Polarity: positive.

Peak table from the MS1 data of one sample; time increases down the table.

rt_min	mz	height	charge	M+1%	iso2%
10.02	111.981	3.1e1	-	-	-
10.04	415.214	3.3e1	-	-	-
10.04	159.965	2.1e1	-	-	-
10.09	184.982	2.6e1	-	-	-
10.09	172.975	1.4e1	-	-	-
10.10	154.991	2.3e1	-	-	-
10.11	139.990	4.4e1	-	-	-
10.11	415.213	3.3e1	-	-	-
10.11	159.963	2.1e1	-	-	-
10.12	110.019	4.9e1	-	-	-
10.13	346.299	2.8e1	-	-	-
10.13	243.882	1.2e1	-	-	-
10.14	186.957	6.5e1	-	-	-
10.15	100.011	1.4e1	-	-	-
10.16	141.957	6.5e1	-	-	-
10.16	337.235	5.0e1	-	-	-
10.16	258.894	1.8e1	-	-	-
10.16	126.954	1.3e1	-	-	-
10.16	694.396	2.0e1	-	-	-
10.16	165.991	1.3e1	-	-	-
10.18	381.249	1.9e1	-	-	-
10.20	730.287	2.6e1	-	-	-
10.21	139.988	4.4e1	-	-	-
10.21	112.517	1.9e1	-	-	-
10.21	114.968	1.5e1	-	-	-
10.22	415.212	3.3e1	-	-	-
10.22	446.252	2.2e1	-	-	-
10.22	497.304	2.0e1	-	-	-
10.22	113.015	1.8e1	-	-	-
10.23	154.991	3.2e1	-	-	-
10.25	381.267	3.2e1	-	-	-
10.25	169.977	2.3e1	-	-	-
10.25	354.269	1.3e1	-	-	-
10.26	159.966	1.9e1	-	-	-
10.27	117.955	1.4e1	-	-	-
10.27	335.265	1.3e1	-	-	-
10.28	100.013	1.5e1	-	-	-
10.29	346.296	4.3e1	-	-	-
10.31	156.986	1.7e1	-	-	-
10.32	366.156	1.3e1	-	-	-
10.32	695.393	1.2e1	-	-	-
10.34	477.271	1.7e1	-	-	-
10.35	144.988	1.3e1	-	-	-
10.38	125.971	1.2e1	-	-	-
10.38	111.520	3.1e1	-	-	-
10.38	114.971	1.3e1	-	-	-
10.41	303.887	1.6e1	-	-	-
10.42	182.981	3.2e1	-	-	-
10.42	115.964	2.8e1	-	-	-
10.42	497.309	2.0e1	-	-	-
10.43	520.277	3.4e1	-	-	-
10.44	381.263	2.8e1	-	-	-
10.44	367.654	1.3e1	-	-	-
10.44	159.964	1.7e1	-	-	-
10.45	694.401	4.6e1	-	-	-
10.45	367.146	3.5e1	-	-	-
10.46	731.284	2.6e1	-	-	-
10.47	366.148	1.9e1	-	-	-
10.47	113.016	1.7e1	-	-	-
10.49	335.258	2.7e1	-	-	-
10.49	695.400	2.1e1	-	-	-
10.49	140.995	2.0e1	-	-	-
10.49	111.982	2.8e1	-	-	-
10.52	115.968	3.8e1	-	-	-
10.53	165.987	1.7e1	-	-	-
10.54	169.980	2.3e1	-	-	-
10.56	165.982	1.6e1	-	-	-
10.57	184.989	3.3e1	-	-	-
10.57	156.964	1.5e1	-	-	-
10.59	241.883	3.8e1	-	-	-
10.59	159.971	1.8e1	-	-	-
10.59	100.013	1.5e1	-	-	-
10.60	145.931	2.6e1	-	-	-
10.60	114.073	1.4e1	-	-	-
10.60	520.300	6.1e1	-	-	-
10.60	335.257	3.4e1	-	-	-
10.60	117.957	1.7e1	-	-	-
10.61	169.979	2.3e1	-	-	-
10.61	492.273	2.2e1	-	-	-
10.61	731.279	1.8e1	-	-	-
10.62	182.978	2.8e1	-	-	-
10.63	113.016	2.3e1	-	-	-
10.63	142.979	1.3e1	-	-	-
10.64	112.961	1.5e1	-	-	-
10.65	101.072	1.7e1	-	-	-
10.66	700.361	2.2e1	-	-	-
10.68	115.962	2.5e1	-	-	-
10.68	114.971	1.8e1	-	-	-
10.70	130.967	5.8e1	-	-	-
10.70	112.516	2.3e1	-	-	-
10.70	172.976	1.3e1	-	-	-
10.71	111.982	3.2e1	-	-	-
10.71	139.988	5.7e1	-	-	-
10.71	111.517	3.6e1	-	-	-
10.71	243.889	1.4e1	-	-	-
10.72	184.986	3.9e1	-	-	-
10.72	694.386	2.9e1	-	-	-
10.72	169.981	2.0e1	-	-	-
10.73	154.988	3.0e1	-	-	-
10.74	353.271	6.0e1	-	-	-
